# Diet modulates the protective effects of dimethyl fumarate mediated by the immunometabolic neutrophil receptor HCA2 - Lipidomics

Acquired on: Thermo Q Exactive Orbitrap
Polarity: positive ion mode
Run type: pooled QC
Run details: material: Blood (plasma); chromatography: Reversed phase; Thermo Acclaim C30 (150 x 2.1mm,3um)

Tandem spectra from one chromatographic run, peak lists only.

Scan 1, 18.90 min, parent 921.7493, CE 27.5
[79.0504,22]|[91.9515,100]|[93.9214,20]|[129.1271,21]|[180.8435,19]|[639.4948,39]|[768.4275,29]

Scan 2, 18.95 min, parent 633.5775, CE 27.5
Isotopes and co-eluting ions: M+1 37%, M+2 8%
[51.0062,15]|[91.9498,32]|[155.1904,23]|[155.2035,18]|[633.5753,100]

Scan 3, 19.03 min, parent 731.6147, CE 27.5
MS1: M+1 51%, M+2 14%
[59.0281,23]|[91.9502,100]|[91.9552,26]|[114.8490,26]|[186.9470,32]|[191.9641,26]|[330.2914,31]|[525.5592,36]|[531.4362,41]|[731.6118,82]

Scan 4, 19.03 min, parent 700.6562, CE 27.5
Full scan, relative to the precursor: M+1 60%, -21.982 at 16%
[65.0042,17]|[70.0538,15]|[83.0039,17]|[91.9531,56]|[98.9479,17]|[102.0176,22]|[128.0419,19]|[132.9943,20]|[134.0908,21]|[172.8010,18]|[347.7996,21]|[422.1613,19]|[589.5217,25]|[700.6627,100]

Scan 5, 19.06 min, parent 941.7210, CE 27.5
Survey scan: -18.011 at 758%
[91.9495,65]|[96.0760,17]|[109.8777,17]|[264.1057,17]|[317.2109,100]|[342.7546,20]|[941.7115,58]

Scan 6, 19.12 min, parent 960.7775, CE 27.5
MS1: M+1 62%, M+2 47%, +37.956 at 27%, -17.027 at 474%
[77.9281,24]|[91.9532,100]|[118.1599,26]|[129.1325,24]|[129.1704,24]|[198.8392,24]|[762.6880,29]

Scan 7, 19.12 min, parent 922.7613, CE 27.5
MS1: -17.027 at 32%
[81.0702,70]|[91.9504,100]|[95.0858,32]|[164.1529,32]|[305.6888,42]|[357.4404,35]|[529.1672,39]|[599.5016,40]

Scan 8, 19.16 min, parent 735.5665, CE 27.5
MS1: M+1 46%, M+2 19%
[63.9662,7]|[91.9511,24]|[179.8233,6]|[276.1716,7]|[367.2259,100]|[383.1039,8]|[420.7017,7]|[735.5728,48]

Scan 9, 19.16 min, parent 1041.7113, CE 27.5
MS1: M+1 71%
[91.9483,46]|[91.9545,84]|[424.2747,29]|[455.9015,29]|[647.0029,32]|[669.4837,37]|[757.1578,27]|[973.7125,100]

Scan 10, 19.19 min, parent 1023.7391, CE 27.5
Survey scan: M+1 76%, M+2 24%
[91.9523,99]|[97.9725,23]|[340.8737,24]|[373.8307,32]|[417.2682,29]|[693.4903,31]|[966.5885,32]|[1023.7337,100]

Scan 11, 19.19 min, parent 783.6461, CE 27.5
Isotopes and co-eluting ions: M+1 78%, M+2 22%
[91.9503,100]|[124.9753,22]|[184.0740,89]|[423.8551,25]|[584.1090,28]|[712.2076,29]|[783.6471,75]

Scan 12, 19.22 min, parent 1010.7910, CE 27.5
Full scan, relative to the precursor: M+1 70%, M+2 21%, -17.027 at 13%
[73.0646,27]|[91.9489,100]|[91.9550,49]|[135.9150,29]|[140.1456,25]|[187.1591,29]|[194.9785,31]|[203.1289,34]|[394.4240,29]|[732.5747,42]

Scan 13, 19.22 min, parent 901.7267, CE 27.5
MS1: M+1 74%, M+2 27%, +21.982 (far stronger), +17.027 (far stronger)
[81.0703,94]|[91.9500,100]|[93.0705,61]|[95.0861,58]|[119.0872,54]|[133.1019,48]|[135.1170,51]|[147.1169,61]|[159.1192,52]|[184.0744,96]|[365.0621,51]|[535.7891,47]|[654.8027,52]|[786.4366,57]

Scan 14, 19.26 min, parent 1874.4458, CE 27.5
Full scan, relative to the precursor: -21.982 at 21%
[168.7508,21]|[196.6567,20]|[204.3785,20]|[279.8376,28]|[300.5576,24]|[306.3126,24]|[344.5126,23]|[377.4559,26]|[893.0946,29]|[923.7166,54]|[924.7037,37]|[957.0681,32]|[973.7378,100]|[974.7415,58]

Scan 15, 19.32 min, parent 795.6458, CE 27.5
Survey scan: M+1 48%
[91.9486,79]|[91.9545,57]|[191.9111,32]|[400.1986,32]|[469.1615,32]|[722.9360,39]|[779.3785,37]|[795.6388,100]

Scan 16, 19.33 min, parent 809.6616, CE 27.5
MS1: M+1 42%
[91.9497,100]|[103.0926,27]|[144.9568,36]|[184.0746,32]|[348.8369,29]|[809.6652,45]

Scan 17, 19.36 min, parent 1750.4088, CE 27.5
[133.2593,19]|[269.4081,30]|[646.4967,28]|[665.6291,38]|[686.8387,34]|[873.7028,91]|[899.7166,100]|[949.7288,40]|[950.7370,63]|[1054.8148,39]|[1393.3179,36]

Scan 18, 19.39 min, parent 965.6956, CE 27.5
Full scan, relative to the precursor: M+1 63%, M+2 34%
[70.0649,19]|[91.9505,100]|[144.0055,21]|[149.0341,23]|[149.0584,22]|[266.8917,21]|[379.8553,23]|[635.4783,23]|[651.3931,24]

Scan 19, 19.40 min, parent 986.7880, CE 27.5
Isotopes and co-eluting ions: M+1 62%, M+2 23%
[91.9518,100]|[145.8861,10]|[246.0746,10]|[248.3047,11]|[318.1576,12]|[332.1715,11]|[408.2093,11]|[893.1215,11]|[977.9417,14]

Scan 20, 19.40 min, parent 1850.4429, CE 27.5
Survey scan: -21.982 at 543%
[215.8565,14]|[238.7382,15]|[247.9538,13]|[385.0879,15]|[387.6473,14]|[518.7238,19]|[669.4886,30]|[923.7072,78]|[924.7280,33]|[949.7282,100]|[950.7288,48]|[1439.2581,21]|[1460.1001,20]|[1833.1561,24]

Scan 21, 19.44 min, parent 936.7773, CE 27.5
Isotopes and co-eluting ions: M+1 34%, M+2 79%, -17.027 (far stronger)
[91.9477,60]|[91.9539,100]|[205.2593,30]|[335.7546,34]|[377.7539,33]|[788.1381,34]

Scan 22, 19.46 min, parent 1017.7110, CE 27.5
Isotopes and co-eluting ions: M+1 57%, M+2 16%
[91.9497,33]|[96.8804,8]|[167.0291,8]|[179.9135,9]|[226.9518,18]|[645.4847,30]|[669.4828,14]|[949.7298,100]

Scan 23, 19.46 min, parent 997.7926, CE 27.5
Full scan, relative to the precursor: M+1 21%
[81.0701,75]|[91.0546,77]|[91.9486,100]|[91.9548,68]|[93.0703,58]|[95.0861,57]|[105.0704,52]|[107.0859,47]|[109.1018,42]|[145.1016,47]|[171.1153,35]|[517.7778,36]|[650.5279,41]|[905.0908,36]

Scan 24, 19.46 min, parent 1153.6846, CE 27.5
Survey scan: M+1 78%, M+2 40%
[90.9768,100]|[91.9487,43]|[91.9550,30]|[158.9651,90]|[169.8624,17]|[224.2088,14]|[226.9529,39]|[326.6986,15]|[739.2008,17]|[949.7039,18]

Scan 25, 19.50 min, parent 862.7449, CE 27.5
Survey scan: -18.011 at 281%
[91.9519,100]|[190.2183,24]|[276.1554,28]|[611.1288,24]|[630.2955,25]|[685.1703,25]

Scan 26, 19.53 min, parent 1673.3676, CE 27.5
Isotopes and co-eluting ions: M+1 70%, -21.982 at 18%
[623.5081,7]|[645.4869,27]|[646.4930,8]|[656.0242,4]|[667.4769,5]|[669.4891,7]|[721.7120,4]|[923.7156,12]|[924.7078,7]|[949.7288,100]|[950.7338,71]|[1500.7786,5]|[1591.2565,4]|[1624.5259,4]

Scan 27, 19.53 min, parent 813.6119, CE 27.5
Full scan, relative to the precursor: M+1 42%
[90.9771,12]|[91.9503,47]|[118.0927,5]|[181.9676,5]|[184.0739,38]|[467.4169,9]|[489.3915,13]|[495.4429,12]|[517.4235,12]|[523.4724,11]|[745.6338,100]

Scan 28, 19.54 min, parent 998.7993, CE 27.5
[83.9205,42]|[91.9541,100]|[94.8663,40]|[95.0862,44]|[133.1014,50]|[141.1808,45]|[163.1357,42]|[262.1542,46]|[304.0423,43]|[306.9453,44]|[486.0040,48]|[539.5453,50]

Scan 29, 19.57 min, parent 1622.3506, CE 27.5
[573.4908,9]|[595.4736,17]|[596.4771,7]|[597.4935,4]|[619.4755,12]|[620.4749,6]|[645.4871,14]|[646.4911,6]|[772.6561,5]|[873.6933,18]|[874.7043,13]|[899.7136,100]|[900.7167,95]|[958.0874,4]

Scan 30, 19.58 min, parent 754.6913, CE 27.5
[91.9473,45]|[91.9533,100]|[184.0739,36]|[276.7129,20]|[301.1924,21]|[461.0115,24]|[590.0386,28]

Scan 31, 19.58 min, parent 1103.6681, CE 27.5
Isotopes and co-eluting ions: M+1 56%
[90.9773,88]|[91.9506,63]|[158.9654,100]|[223.1728,28]|[293.6789,29]|[472.3708,31]|[483.7953,31]

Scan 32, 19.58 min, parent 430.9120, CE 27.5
[56.9312,69]|[71.9560,88]|[79.9380,78]|[90.9775,94]|[142.1789,77]|[165.2077,99]|[192.1770,100]|[406.2294,95]

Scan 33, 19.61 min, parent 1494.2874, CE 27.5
[439.3781,2]|[467.4122,7]|[489.3939,9]|[495.4431,3]|[515.4072,2]|[517.4231,5]|[521.4573,6]|[523.4749,4]|[543.4414,7]|[545.4560,4]|[549.4860,4]|[571.4687,7]|[745.6345,50]|[771.6496,100]

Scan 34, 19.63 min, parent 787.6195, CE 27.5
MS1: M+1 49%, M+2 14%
[80.0886,10]|[91.9490,36]|[91.9551,21]|[116.1544,12]|[184.0739,100]|[287.3252,11]|[403.2566,11]|[469.7436,11]|[542.4682,13]|[595.6783,11]|[746.6337,16]

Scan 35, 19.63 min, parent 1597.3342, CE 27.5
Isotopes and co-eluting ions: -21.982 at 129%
[147.9634,27]|[152.1960,28]|[162.9774,31]|[219.3086,41]|[842.0082,58]|[873.7041,100]|[874.7001,86]

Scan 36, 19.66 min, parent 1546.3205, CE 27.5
[521.4591,6]|[541.4250,14]|[542.4305,7]|[543.4424,16]|[601.5233,7]|[623.5028,6]|[745.6325,22]|[746.6411,15]|[771.6481,21]|[772.6566,15]|[797.6635,31]|[798.6716,31]|[823.6805,91]|[824.6844,100]

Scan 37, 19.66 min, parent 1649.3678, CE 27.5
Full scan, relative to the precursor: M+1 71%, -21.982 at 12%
[599.5117,8]|[600.5082,6]|[621.4807,18]|[622.4898,6]|[645.4880,24]|[646.4927,9]|[745.6374,6]|[865.4004,5]|[899.7194,10]|[900.7111,6]|[925.7305,84]|[926.7321,100]|[990.3334,5]|[1071.6763,5]

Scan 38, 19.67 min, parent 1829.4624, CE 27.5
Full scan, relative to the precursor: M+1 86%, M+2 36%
[225.3723,2]|[505.1681,3]|[599.5084,7]|[621.4902,14]|[622.4895,4]|[623.5082,3]|[645.4882,26]|[646.4896,8]|[661.0084,3]|[885.7686,3]|[925.7289,100]|[926.7303,50]

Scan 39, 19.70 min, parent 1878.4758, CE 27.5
[312.1884,6]|[327.6458,6]|[352.4106,6]|[425.4973,6]|[599.5027,7]|[645.4858,33]|[671.5072,14]|[695.5100,8]|[925.7267,79]|[926.7220,29]|[975.7458,100]|[976.7542,44]|[1109.6884,8]|[1248.5769,7]

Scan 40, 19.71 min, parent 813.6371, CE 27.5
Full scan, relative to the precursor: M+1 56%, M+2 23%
[91.9537,43]|[105.9406,13]|[166.8932,14]|[184.0739,100]|[428.0968,12]|[628.2328,14]|[634.5149,17]|[745.6281,18]

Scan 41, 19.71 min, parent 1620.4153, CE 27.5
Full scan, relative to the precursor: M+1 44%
[125.5322,38]|[158.3287,51]|[178.7567,52]|[204.8005,52]|[400.3719,90]|[492.2318,66]|[519.4405,100]|[521.4597,94]|[547.4763,84]|[633.1552,65]|[849.6138,94]

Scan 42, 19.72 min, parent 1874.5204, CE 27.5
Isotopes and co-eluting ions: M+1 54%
[129.6708,34]|[147.6184,43]|[203.1810,50]|[232.4124,53]|[233.0030,50]|[306.5735,53]|[316.6697,56]|[623.5216,80]|[1597.0988,100]

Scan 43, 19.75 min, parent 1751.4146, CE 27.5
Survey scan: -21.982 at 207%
[141.4081,15]|[172.9043,16]|[280.5461,20]|[303.0357,22]|[325.4749,22]|[656.0758,26]|[671.5029,38]|[949.7324,33]|[975.7539,100]|[976.7510,69]

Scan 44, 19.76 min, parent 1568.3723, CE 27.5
[135.4902,62]|[148.0032,72]|[186.6620,78]|[210.5950,85]|[215.3584,73]|[228.2422,73]|[235.0884,83]|[332.7586,83]|[462.9814,95]|[612.7811,100]

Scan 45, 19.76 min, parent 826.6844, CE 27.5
[91.9485,100]|[91.9546,62]|[570.9993,35]|[745.9140,41]|[826.6837,95]

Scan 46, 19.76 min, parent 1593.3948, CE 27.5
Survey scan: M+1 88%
[175.2220,52]|[232.3893,58]|[258.3704,56]|[271.9026,62]|[331.3823,57]|[332.1060,66]|[337.8849,68]|[541.1325,79]|[830.5329,73]|[918.0035,88]|[951.0402,100]|[1089.9662,86]|[1261.5397,86]|[1540.7788,81]

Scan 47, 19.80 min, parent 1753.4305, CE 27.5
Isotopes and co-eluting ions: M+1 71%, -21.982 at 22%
[595.4753,17]|[621.4905,22]|[623.5046,12]|[645.4946,15]|[849.7023,35]|[850.7052,23]|[875.7162,49]|[876.7159,29]|[899.7172,86]|[900.7190,57]|[925.7288,100]|[926.7366,58]|[951.7540,10]|[1084.6622,9]

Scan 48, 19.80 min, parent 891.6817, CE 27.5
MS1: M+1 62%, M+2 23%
[62.9057,15]|[91.9474,27]|[91.9535,100]|[207.1325,17]|[265.9867,19]|[504.8156,19]|[793.8561,18]

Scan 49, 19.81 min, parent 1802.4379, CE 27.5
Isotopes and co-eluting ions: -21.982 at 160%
[147.5704,14]|[215.6198,15]|[310.2690,18]|[384.7764,23]|[465.7707,21]|[532.7748,24]|[600.5081,24]|[617.9470,20]|[647.5067,26]|[899.7167,53]|[925.7323,60]|[949.7340,53]|[975.7536,100]|[978.0832,24]

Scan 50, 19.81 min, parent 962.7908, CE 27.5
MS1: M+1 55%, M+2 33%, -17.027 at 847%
[91.3396,35]|[91.9477,54]|[91.9538,100]|[200.5477,31]|[298.6162,33]|[637.0475,38]

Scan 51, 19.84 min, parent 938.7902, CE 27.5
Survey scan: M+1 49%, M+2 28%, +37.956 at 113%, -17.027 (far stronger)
[91.9522,100]|[390.2365,27]|[500.4668,28]|[808.0728,28]|[933.7349,36]

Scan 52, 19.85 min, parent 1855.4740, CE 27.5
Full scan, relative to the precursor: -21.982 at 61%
[206.8383,10]|[217.4625,10]|[334.1579,12]|[565.7917,13]|[621.4941,16]|[647.5099,24]|[671.5056,26]|[693.4896,14]|[901.7274,56]|[902.7336,14]|[925.7328,18]|[951.7418,24]|[975.7449,100]|[976.7570,46]

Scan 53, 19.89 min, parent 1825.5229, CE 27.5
[131.0859,7]|[133.1008,12]|[135.1167,8]|[149.1327,8]|[158.9280,6]|[161.1327,10]|[185.1336,8]|[337.2733,20]|[599.5060,100]|[600.5118,29]|[625.5234,12]|[647.4924,11]|[649.5227,21]|[1381.4984,12]

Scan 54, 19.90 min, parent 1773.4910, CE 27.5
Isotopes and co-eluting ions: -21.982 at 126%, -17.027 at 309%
[129.8440,20]|[141.2858,19]|[169.3619,25]|[171.3710,22]|[233.0216,31]|[502.1109,35]|[549.4902,71]|[599.5065,100]|[655.9421,37]|[702.3995,41]|[1575.1553,55]

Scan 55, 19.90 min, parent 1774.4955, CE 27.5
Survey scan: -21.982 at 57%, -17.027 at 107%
[199.3020,10]|[222.0180,11]|[240.1737,10]|[273.4873,13]|[293.7080,11]|[549.4898,25]|[577.6727,16]|[599.5035,100]|[818.1827,15]

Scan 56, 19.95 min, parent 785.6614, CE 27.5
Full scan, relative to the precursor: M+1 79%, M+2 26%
[55.9392,12]|[91.9501,64]|[163.1968,15]|[168.8428,13]|[184.0748,27]|[184.1468,17]|[198.8763,13]|[225.2375,12]|[373.6950,15]|[458.1984,14]|[785.6591,100]

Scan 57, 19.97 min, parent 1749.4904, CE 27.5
[149.1330,12]|[163.1486,10]|[261.2228,15]|[263.2381,20]|[337.2742,12]|[573.4908,38]|[575.5055,37]|[576.5088,12]|[597.4941,34]|[598.4967,16]|[599.5042,100]|[600.5104,30]|[601.5215,29]|[1383.0881,11]

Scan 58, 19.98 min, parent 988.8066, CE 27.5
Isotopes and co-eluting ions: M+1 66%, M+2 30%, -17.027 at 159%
[72.0376,51]|[91.9490,100]|[91.9541,94]|[146.0110,58]|[156.1205,58]|[260.7267,58]|[300.7969,63]|[539.5143,65]|[569.3345,71]|[740.0237,66]|[903.7367,72]|[961.3839,67]

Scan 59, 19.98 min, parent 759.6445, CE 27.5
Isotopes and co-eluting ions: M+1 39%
[91.9478,54]|[91.9542,100]|[110.0137,14]|[184.0740,93]|[185.0783,24]|[263.9189,16]|[309.3773,15]|[433.7800,19]|[759.6473,47]

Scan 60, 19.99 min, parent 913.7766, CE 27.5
[91.9527,100]|[427.4668,24]|[665.5602,26]|[703.2449,25]|[737.6062,28]

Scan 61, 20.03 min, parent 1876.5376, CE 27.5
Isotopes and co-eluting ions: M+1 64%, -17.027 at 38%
[133.1018,30]|[135.1165,29]|[185.1321,38]|[203.1794,37]|[244.2470,30]|[254.2336,30]|[277.6896,30]|[339.2907,85]|[393.6802,35]|[511.7584,35]|[601.5237,100]|[625.5212,72]|[784.1873,36]|[1132.2319,42]

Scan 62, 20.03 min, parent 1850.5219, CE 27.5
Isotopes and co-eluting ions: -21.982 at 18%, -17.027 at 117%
[132.9513,22]|[157.8594,20]|[162.0988,21]|[209.8831,25]|[226.9562,22]|[245.0006,25]|[269.2290,36]|[308.1885,24]|[339.2896,44]|[422.7016,30]|[507.8297,26]|[575.5082,100]|[601.5197,34]|[1225.9940,40]

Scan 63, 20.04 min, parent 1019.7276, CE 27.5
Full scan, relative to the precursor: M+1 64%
[91.9487,20]|[91.9550,14]|[174.1186,7]|[180.0007,7]|[180.9827,8]|[457.1696,8]|[510.1089,7]|[550.2487,8]|[647.5046,12]|[659.1075,7]|[669.4855,9]|[951.5717,10]|[951.7455,100]|[1010.2513,8]

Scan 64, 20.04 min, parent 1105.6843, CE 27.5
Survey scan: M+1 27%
[81.9686,17]|[90.9769,74]|[91.9508,100]|[158.9648,96]|[224.8147,21]|[226.9520,33]|[236.1871,23]|[244.8134,19]|[247.7723,19]|[583.3868,21]|[848.5464,24]

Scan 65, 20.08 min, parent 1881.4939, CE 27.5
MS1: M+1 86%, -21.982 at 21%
[180.4631,7]|[234.8707,6]|[383.4880,7]|[496.5009,10]|[597.5947,8]|[601.5192,10]|[625.5220,11]|[647.5025,24]|[669.4873,10]|[782.1223,10]|[811.3911,10]|[951.7500,100]|[952.7513,44]|[977.7672,24]

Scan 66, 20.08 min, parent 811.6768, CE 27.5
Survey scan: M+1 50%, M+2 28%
[91.9495,98]|[184.0747,100]|[297.6753,33]|[377.1850,30]|[580.9324,33]|[811.6756,90]

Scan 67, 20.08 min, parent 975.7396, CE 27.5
[69.0704,21]|[79.0543,20]|[81.0702,57]|[83.0858,22]|[91.0546,26]|[91.9485,42]|[91.9548,38]|[93.0702,32]|[95.0856,50]|[96.0893,29]|[109.1018,21]|[131.0860,19]|[647.4979,19]|[975.7348,100]

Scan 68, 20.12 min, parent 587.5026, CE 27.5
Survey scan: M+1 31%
[67.0546,49]|[69.0704,38]|[81.0703,75]|[83.0858,64]|[91.9499,100]|[91.9555,46]|[95.0860,81]|[97.1018,35]|[109.1016,54]|[121.1020,49]|[135.1166,54]|[313.0428,35]|[316.2104,36]|[587.5042,64]

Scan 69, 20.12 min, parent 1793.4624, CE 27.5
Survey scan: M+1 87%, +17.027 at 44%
[163.0456,57]|[171.2918,51]|[178.0325,47]|[199.6640,52]|[444.5114,76]|[541.0013,84]|[920.9996,81]|[1044.4510,92]|[1756.3495,100]

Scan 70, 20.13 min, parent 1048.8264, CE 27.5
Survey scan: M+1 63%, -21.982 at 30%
[91.9518,100]|[98.0101,28]|[105.0703,40]|[107.0852,33]|[133.1011,51]|[264.2696,63]|[310.3110,77]|[399.8369,32]|[760.1511,33]

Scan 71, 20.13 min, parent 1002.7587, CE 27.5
[73.9167,23]|[91.9495,100]|[91.9555,44]|[100.8600,27]|[119.0864,26]|[149.9725,30]|[368.8746,26]|[433.9827,28]|[524.6971,26]|[555.9280,27]|[639.6646,35]|[1002.7438,48]

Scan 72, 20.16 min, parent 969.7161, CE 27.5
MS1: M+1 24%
[91.9540,13]|[105.0811,5]|[199.1006,5]|[252.7783,5]|[359.0688,5]|[380.1464,5]|[451.9934,6]|[575.5106,7]|[597.4861,10]|[645.4910,9]|[901.7286,100]

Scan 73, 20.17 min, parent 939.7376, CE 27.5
[65.0384,23]|[91.9521,100]|[138.9414,21]|[145.9508,21]|[234.0147,21]|[318.9845,23]|[356.9482,21]|[854.8917,26]|[939.7350,86]

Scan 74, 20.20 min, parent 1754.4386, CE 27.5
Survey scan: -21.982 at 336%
[187.6963,9]|[305.9575,11]|[378.7103,11]|[600.5352,12]|[601.5223,14]|[647.5019,18]|[673.5198,15]|[695.4941,14]|[875.7130,16]|[901.7299,16]|[951.7430,21]|[977.7625,100]|[1114.5936,14]|[1168.7568,15]

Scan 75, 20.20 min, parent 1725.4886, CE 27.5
[203.1796,26]|[265.2532,18]|[269.2267,19]|[337.2748,26]|[339.2923,23]|[521.4570,42]|[547.4773,17]|[549.4928,15]|[575.5055,46]|[576.5095,22]|[601.5211,100]|[602.5226,38]|[623.5073,18]|[625.5253,21]

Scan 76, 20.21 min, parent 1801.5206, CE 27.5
[133.1015,23]|[203.1798,42]|[269.2274,36]|[287.2381,19]|[313.2754,20]|[337.2750,45]|[339.2906,33]|[575.5073,96]|[576.5084,26]|[599.5094,23]|[601.5206,100]|[602.5289,20]|[623.5071,44]|[625.5240,33]

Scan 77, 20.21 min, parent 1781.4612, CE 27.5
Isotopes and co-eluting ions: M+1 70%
[299.9200,4]|[575.5048,11]|[597.4889,11]|[621.4915,9]|[622.4927,5]|[645.4899,15]|[646.4944,5]|[901.7291,100]|[902.7323,52]|[977.7681,22]|[978.7711,15]|[1305.0743,4]|[1357.4543,4]|[1766.6805,5]

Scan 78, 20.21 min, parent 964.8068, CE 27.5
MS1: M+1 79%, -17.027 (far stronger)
[91.9486,100]|[91.9547,50]|[247.8608,39]|[382.6986,38]|[520.7267,43]|[727.0509,44]

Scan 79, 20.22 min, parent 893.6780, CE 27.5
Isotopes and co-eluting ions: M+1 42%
[91.9523,42]|[187.0212,7]|[227.8338,7]|[254.1864,7]|[280.8983,11]|[486.9254,8]|[521.4585,11]|[825.6950,100]

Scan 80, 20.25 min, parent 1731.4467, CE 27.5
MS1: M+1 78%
[575.5076,11]|[597.4914,14]|[621.4938,9]|[623.4991,16]|[645.4854,26]|[647.5041,11]|[825.6995,17]|[851.7104,40]|[852.7161,19]|[901.7294,100]|[902.7329,54]|[927.7448,89]|[928.7462,41]|[953.7562,13]

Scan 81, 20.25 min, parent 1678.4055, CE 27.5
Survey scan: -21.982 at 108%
[548.4730,11]|[549.4907,15]|[550.4956,8]|[574.4928,12]|[575.5035,20]|[576.5095,18]|[597.4900,9]|[601.5230,15]|[602.5266,10]|[623.5049,10]|[645.4869,18]|[799.6830,9]|[901.7291,100]|[927.7445,79]

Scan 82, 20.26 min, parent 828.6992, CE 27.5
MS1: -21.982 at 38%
[68.0220,9]|[91.9506,100]|[154.0907,9]|[290.2023,10]|[407.1079,10]|[828.7022,88]

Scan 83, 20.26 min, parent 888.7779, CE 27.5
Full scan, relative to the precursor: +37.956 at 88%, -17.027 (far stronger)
[91.9516,100]|[104.2553,24]|[270.3535,23]|[513.2973,28]|[738.9727,26]

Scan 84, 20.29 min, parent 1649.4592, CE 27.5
[265.2534,19]|[495.4403,18]|[521.4578,44]|[523.4734,22]|[547.4747,45]|[548.4783,17]|[549.4890,76]|[550.4918,24]|[573.4898,68]|[574.4951,26]|[575.5056,100]|[576.5084,43]|[601.5208,74]|[602.5256,34]

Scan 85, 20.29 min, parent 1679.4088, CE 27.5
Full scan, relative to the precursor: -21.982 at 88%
[549.4877,22]|[550.4940,20]|[551.4968,20]|[574.4950,23]|[575.5051,30]|[576.5110,30]|[577.5159,21]|[602.5268,24]|[623.4982,17]|[645.4879,25]|[901.7295,100]|[902.7335,62]|[927.7429,96]|[928.7465,66]

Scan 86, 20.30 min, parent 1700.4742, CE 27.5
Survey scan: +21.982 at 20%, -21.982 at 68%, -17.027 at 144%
[203.1801,35]|[281.2568,21]|[313.2751,22]|[339.2951,35]|[369.5269,24]|[547.4748,43]|[549.4880,36]|[573.4905,29]|[575.5031,100]|[577.5176,38]|[601.5208,60]|[623.5007,47]|[680.7136,22]|[1684.5131,29]

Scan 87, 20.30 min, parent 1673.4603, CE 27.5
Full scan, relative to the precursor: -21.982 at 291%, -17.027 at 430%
[174.9171,36]|[192.9120,38]|[203.1797,69]|[258.1610,45]|[321.7469,53]|[542.9774,54]|[599.4993,76]|[601.5250,80]|[623.5017,100]

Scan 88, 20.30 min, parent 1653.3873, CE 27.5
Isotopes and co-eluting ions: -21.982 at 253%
[165.5887,11]|[165.7103,12]|[184.1796,13]|[191.2643,11]|[211.3947,14]|[253.9687,14]|[427.7191,18]|[549.4877,24]|[562.5660,19]|[601.5157,25]|[602.5275,35]|[603.5324,32]|[901.7252,100]|[902.7338,80]

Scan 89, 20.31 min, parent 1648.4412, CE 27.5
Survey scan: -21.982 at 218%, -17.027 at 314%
[221.5184,47]|[225.8609,50]|[239.0974,64]|[330.4055,54]|[423.4493,60]|[575.5065,77]|[665.9807,66]|[768.2805,100]|[1347.5555,90]

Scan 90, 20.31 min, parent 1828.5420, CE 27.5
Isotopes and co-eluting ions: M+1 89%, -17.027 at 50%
[127.3469,24]|[191.5203,32]|[257.4622,28]|[266.9423,32]|[275.6027,33]|[575.5043,41]|[596.8239,39]|[601.5208,100]|[623.4990,46]|[762.4526,46]|[877.7410,59]|[878.7429,63]|[904.7463,65]|[1458.0726,52]

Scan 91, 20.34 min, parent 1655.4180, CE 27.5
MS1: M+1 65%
[575.5060,18]|[597.4858,20]|[621.4905,20]|[622.4911,22]|[623.5075,23]|[799.6838,20]|[800.6898,18]|[825.6952,28]|[851.7123,37]|[852.7140,22]|[877.7290,100]|[878.7333,87]|[903.7472,95]|[904.7480,89]
